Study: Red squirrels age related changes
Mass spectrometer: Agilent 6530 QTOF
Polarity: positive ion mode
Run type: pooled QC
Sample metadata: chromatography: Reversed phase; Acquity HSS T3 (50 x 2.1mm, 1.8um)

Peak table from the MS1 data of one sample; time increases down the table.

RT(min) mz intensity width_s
23.77 378.245 4.0e3 3
23.77 786.533 2.3e3 2
23.77 808.571 2.3e3 5
23.78 822.561 8.5e3 10
23.78 492.408 5.2e3 4
23.78 848.576 5.1e3 15
23.78 971.738 4.7e3 3
23.78 475.377 4.2e3 3
23.78 803.525 3.1e3 5
23.78 636.454 2.7e3 4
23.78 825.573 2.5e3 3
23.78 759.528 2.5e3 3
23.78 712.532 2.3e3 4
23.79 408.747 1.2e4 4
23.79 498.366 1.0e4 4
23.79 798.554 6.2e3 8
23.79 884.606 5.2e3 4
23.79 858.486 4.2e3 8
23.79 520.439 3.8e3 4
23.79 613.249 3.5e3 4
23.79 868.507 3.5e3 6
23.79 826.593 3.1e3 7
23.79 862.574 2.9e3 4
23.79 417.735 2.7e3 4
23.79 406.759 6.6e3 4
23.79 409.763 3.4e3 5
23.79 766.538 3.2e3 10
23.79 415.747 2.5e3 4
23.79 788.523 2.3e3 4
23.80 625.413 1.1e4 3
23.80 380.269 9.9e3 3
23.80 753.545 2.7e3 4
23.81 138.972 4.8e3 31
23.81 389.257 2.3e3 5
23.82 599.431 7.5e3 3
23.82 738.547 6.1e3 5
23.82 731.566 3.6e3 4
23.82 144.969 3.0e3 11
23.82 64.016 2.8e3 23
23.83 116.986 6.1e3 31
23.83 700.536 2.8e3 4
23.83 657.506 2.8e3 6
23.83 122.977 2.8e3 54
23.83 884.775 2.7e3 7
23.84 849.687 6.7e3 4
23.84 901.725 5.4e3 6
23.84 677.558 3.6e3 3
23.84 699.547 3.1e3 3
23.84 582.457 2.8e3 11
23.85 393.756 5.8e3 4
23.85 413.270 3.0e3 4
23.86 784.512 7.0e3 3
23.86 708.528 6.6e3 2
23.86 769.508 6.6e3 3
23.86 453.336 5.2e3 5
23.86 568.382 5.2e3 3
23.86 373.244 4.6e3 4
23.86 762.557 4.5e3 4
23.86 781.521 3.5e3 2
23.86 451.291 3.5e3 3
23.86 394.755 3.5e3 4
23.86 717.527 3.2e3 2
23.86 757.543 2.9e3 7
23.86 791.501 2.7e3 3
23.86 808.560 2.7e3 4
23.86 786.538 2.7e3 2
23.86 772.523 2.5e3 4
23.86 783.510 2.4e3 3
23.86 718.020 2.3e3 3
23.86 788.538 2.3e3 4
23.86 844.521 2.3e3 5
23.87 741.549 1.4e4 3
23.87 481.369 1.2e4 3
23.87 559.396 1.2e4 3
23.87 780.538 7.1e3 4
23.87 755.031 6.8e3 4
23.87 773.516 4.3e3 4
23.87 844.508 2.8e3 4
23.88 850.542 1.0e4 3
23.88 396.747 3.7e3 7
23.88 749.557 3.2e3 7
23.88 459.386 2.8e3 4
23.89 727.570 1.3e4 3
23.89 189.638 9.4e3 3
23.89 676.525 4.3e3 3
23.89 169.123 3.8e3 3
23.89 801.578 3.6e3 3
23.89 677.538 2.6e3 3
23.90 322.678 1.1e4 3
23.90 442.321 9.5e3 3
23.90 631.349 7.6e3 5
23.90 313.691 6.2e3 6
23.90 323.678 6.0e3 3
23.90 74.097 5.1e3 4
23.90 910.644 4.5e3 3
23.90 586.365 4.3e3 3
23.90 647.326 2.9e3 4
23.90 574.369 2.8e3 3
23.90 425.341 2.8e3 3
23.90 321.677 2.6e3 3
23.90 726.539 2.6e3 4
23.91 566.874 1.2e4 3
23.91 575.359 1.1e4 3
23.91 578.446 9.2e3 3
23.91 649.329 8.9e3 5
23.91 621.487 7.5e3 4
23.91 847.556 5.0e3 3
23.91 851.050 4.9e3 3
23.91 434.141 4.7e3 3
23.91 688.326 4.4e3 3
23.91 576.859 4.4e3 3
23.91 861.566 3.8e3 3
23.91 956.142 3.0e3 2
23.91 868.556 2.7e3 2
23.91 642.327 2.3e3 4
23.92 379.214 3.5e3 2
23.92 968.144 2.6e3 3
23.92 935.636 2.4e3 3
23.93 960.142 3.9e3 3
23.93 674.345 3.1e3 5
23.93 627.336 3.0e3 4
23.93 590.472 3.0e3 4
23.94 672.334 7.4e3 4
23.94 952.149 6.1e3 3
23.94 567.867 4.8e3 5
23.94 626.329 4.5e3 4
23.94 562.452 3.6e3 3
23.94 953.651 3.2e3 3
23.94 915.145 3.2e3 3
23.94 537.416 2.8e3 5
23.94 386.120 2.6e3 4
23.94 916.625 2.4e3 2
23.94 827.059 3.4e3 3
23.94 916.518 2.8e3 3
23.95 940.147 1.2e4 3
23.95 633.334 9.4e3 4
23.95 550.880 8.9e3 3
23.95 559.874 5.1e3 3
23.95 560.368 4.5e3 3
23.95 792.557 2.4e3 4
23.96 752.521 9.1e3 6
23.96 314.681 7.1e3 4
23.96 615.361 6.3e3 3
23.96 635.329 5.1e3 5
23.96 948.143 4.8e3 5
23.96 305.695 2.8e3 3
23.97 315.678 3.7e3 4
23.98 674.950 1.2e4 4
23.98 715.573 5.8e3 6
23.98 682.947 5.2e3 5
23.98 727.556 3.7e3 5
23.99 764.526 7.6e3 5
23.99 500.315 6.2e3 4
23.99 726.544 5.6e3 5
23.99 337.167 3.9e3 8
23.99 808.519 7.1e3 3
23.99 738.511 6.4e3 5
23.99 417.742 4.4e3 5
23.99 807.541 3.2e3 3
23.99 811.533 2.6e3 3
24.00 418.741 1.4e4 5
24.00 502.331 6.9e3 5
24.00 419.741 6.5e3 5
24.00 615.262 5.8e3 5
24.00 613.251 4.1e3 6
24.00 921.481 3.6e3 6
24.00 833.526 2.8e3 4
24.00 801.540 2.7e3 5
24.00 834.017 2.6e3 4
24.00 810.528 2.6e3 2
24.01 864.506 5.4e3 5
24.01 882.481 4.9e3 5
24.01 421.753 2.6e3 7
24.02 870.523 7.1e3 5
24.02 101.965 6.3e3 7
24.02 182.968 6.2e3 8
24.02 872.486 3.0e3 5
24.02 214.988 2.9e3 7
24.03 127.957 8.8e3 7
24.03 860.496 7.4e3 4
24.03 174.958 5.2e3 6
24.03 159.982 4.9e3 6
24.03 702.546 4.4e3 4
24.03 138.972 3.8e3 7
24.03 126.986 3.6e3 7
24.03 133.930 3.0e3 6
24.03 98.962 2.8e3 7
24.03 188.979 2.4e3 8
24.04 140.995 1.4e4 7
24.04 173.961 7.5e3 7
24.04 142.991 5.5e3 7
24.04 116.986 3.8e3 8
24.04 167.009 3.6e3 7
24.04 205.987 2.9e3 8
24.04 176.954 2.9e3 5
24.04 876.552 1.2e4 3
24.04 790.534 6.0e3 7
24.04 476.314 5.6e3 4
24.04 810.561 5.1e3 4
24.04 589.248 4.4e3 3
